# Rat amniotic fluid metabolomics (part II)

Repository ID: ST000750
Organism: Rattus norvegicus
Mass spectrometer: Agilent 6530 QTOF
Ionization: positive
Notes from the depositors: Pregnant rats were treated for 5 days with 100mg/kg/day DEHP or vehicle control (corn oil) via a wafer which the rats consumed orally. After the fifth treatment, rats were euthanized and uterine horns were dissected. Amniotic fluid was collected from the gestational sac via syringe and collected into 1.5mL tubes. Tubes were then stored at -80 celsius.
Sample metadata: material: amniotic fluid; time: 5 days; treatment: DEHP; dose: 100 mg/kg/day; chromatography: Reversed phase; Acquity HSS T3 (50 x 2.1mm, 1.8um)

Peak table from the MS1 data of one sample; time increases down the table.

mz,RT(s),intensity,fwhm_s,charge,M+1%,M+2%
142.032,1291,2.7e3,11,-,-,-
296.219,1291,2.2e3,8,-,-,-
144.983,1291,4.1e3,188,-,-,-
310.237,1291,3.9e3,4,-,-,-
186.596,1291,3.2e3,3,-,-,-
317.207,1291,3.0e3,12,-,-,-
324.257,1292,2.0e3,23,-,-,-
284.238,1292,9.1e3,4,1,24,-
368.353,1293,3.3e3,4,-,-,-
185.110,1293,2.3e3,13,-,-,-
263.197,1294,3.2e3,8,-,-,-
174.960,1294,2.4e3,14,-,-,-
355.249,1294,2.1e3,8,-,-,-
295.609,1294,3.5e3,3,-,-,-
552.262,1294,3.2e3,3,1,29,-
104.107,1294,2.9e3,4,-,-,-
386.363,1294,2.2e3,6,-,-,-
337.242,1295,6.2e3,6,1,30,-
262.619,1295,2.0e3,4,-,-,-
432.193,1295,3.7e3,5,-,-,-
185.107,1296,2.3e3,3,-,-,-
265.633,1296,2.0e3,4,-,-,-
447.360,1296,1.9e3,5,-,-,-
203.056,1296,1.9e3,9,-,-,-
358.368,1296,6.7e3,4,-,-,-
278.642,1297,2.4e3,3,-,-,-
518.326,1297,2.3e3,3,-,-,-
296.222,1297,2.1e3,6,-,-,-
341.217,1297,2.0e3,9,-,-,-
351.248,1297,3.8e3,39,-,-,-
255.231,1297,2.9e3,6,-,-,-
92.474,1297,2.1e3,61,-,-,-
322.269,1298,7.4e3,7,-,-,-
277.214,1298,4.4e3,23,-,-,-
335.245,1298,3.8e3,25,-,-,-
144.981,1298,4.0e3,4,-,-,-
185.991,1298,2.9e3,5,-,-,-
293.208,1299,5.1e3,8,-,-,-
98.964,1299,2.2e3,10,-,-,-
516.307,1299,4.8e3,4,-,-,-
